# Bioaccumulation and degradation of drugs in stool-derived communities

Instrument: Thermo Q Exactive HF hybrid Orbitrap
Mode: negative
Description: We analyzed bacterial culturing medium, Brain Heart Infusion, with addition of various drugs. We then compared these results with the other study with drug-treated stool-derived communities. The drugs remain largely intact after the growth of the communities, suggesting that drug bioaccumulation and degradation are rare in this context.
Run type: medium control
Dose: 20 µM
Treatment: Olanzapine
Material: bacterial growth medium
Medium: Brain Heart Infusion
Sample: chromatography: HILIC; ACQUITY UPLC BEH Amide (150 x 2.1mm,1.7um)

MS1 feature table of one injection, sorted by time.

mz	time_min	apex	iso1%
432.181	0.87	1.8e5	-
303.131	0.87	1.6e5	-
115.039	0.87	1.4e6	-
129.019	0.87	3.7e5	-
243.081	0.87	3.1e5	-
143.045	0.87	2.6e5	-
601.159	0.87	2.4e5	-
105.017	0.87	1.5e5	-
153.066	0.87	1.4e5	-
272.125	0.88	8.8e5	-
538.209	0.88	8.6e5	19
114.019	0.88	6.9e5	-
344.083	0.88	3.0e5	-
80.964	0.88	2.6e5	-
79.956	0.88	1.9e5	-
567.247	0.88	1.6e5	-
386.193	0.88	1.5e5	-
242.093	0.88	1.5e5	-
160.935	0.88	1.4e5	-
344.094	0.88	1.4e5	-
468.247	0.89	1.3e6	23
355.076	0.89	4.4e5	-
75.008	0.89	2.7e5	-
325.045	0.89	2.4e5	-
207.008	0.89	1.4e5	-
169.061	0.89	9.9e5	9
341.044	0.89	8.2e5	16
515.235	0.89	2.0e5	-
181.098	0.90	3.5e5	-
272.104	0.91	1.1e6	21
318.110	0.91	9.6e5	19
286.141	0.91	9.2e5	-
483.211	0.91	8.0e5	26
143.034	0.91	7.6e5	-
194.996	0.91	6.7e5	-
277.096	0.91	4.7e5	-
301.083	0.91	3.3e5	-
204.087	0.91	2.6e5	-
169.014	0.91	1.9e5	-
181.061	0.91	1.7e5	-
170.987	0.91	1.4e5	-
141.018	0.91	1.3e5	-
275.104	0.91	1.5e6	-
309.109	0.91	1.4e6	17
219.077	0.91	9.8e5	12
263.104	0.91	8.1e5	-
60.280	0.91	6.8e5	-
60.279	0.91	6.2e5	-
197.129	0.91	6.0e5	-
80.964	0.91	5.7e5	-
140.035	0.91	5.3e5	-
159.029	0.91	5.3e5	-
514.231	0.91	5.0e5	-
152.986	0.91	4.8e5	-
276.112	0.91	4.5e5	-
248.077	0.91	4.4e5	-
142.050	0.91	4.3e5	-
269.114	0.91	3.5e5	-
226.018	0.91	3.2e5	-
502.231	0.91	2.7e5	-
306.110	0.91	2.6e5	-
173.962	0.91	2.5e5	-
264.037	0.91	2.2e5	-
779.293	0.91	1.8e5	-
461.205	0.91	1.8e5	-
271.166	0.91	1.6e5	-
173.045	0.92	1.3e6	13
482.262	0.92	1.2e6	24
190.076	0.92	1.1e6	-
505.229	0.92	1.1e6	28
331.115	0.92	1.1e6	-
271.095	0.92	7.2e5	-
242.116	0.92	5.2e5	-
79.956	0.92	4.1e5	-
517.231	0.92	3.2e5	-
477.246	0.92	3.1e5	-
181.017	0.92	2.8e5	-
181.995	0.92	2.6e5	-
444.199	0.92	2.6e5	-
238.049	0.92	2.5e5	-
271.039	0.92	2.5e5	-
258.008	0.92	2.4e5	-
596.331	0.92	2.3e5	-
119.034	0.92	2.2e5	-
99.044	0.92	2.1e5	-
170.082	0.92	2.1e5	-
301.012	0.92	2.0e5	-
223.109	0.92	2.0e5	-
391.184	0.92	1.7e5	-
423.177	0.92	1.6e5	-
256.119	0.92	1.5e5	-
141.019	0.92	1.5e5	-
224.999	0.92	1.4e5	-
68.995	0.93	1.4e6	-
202.072	0.93	1.2e6	-
158.045	0.93	1.0e6	-
247.099	0.93	6.6e5	-
287.125	0.93	6.2e5	-
274.120	0.93	5.9e5	-
385.071	0.93	5.1e5	-
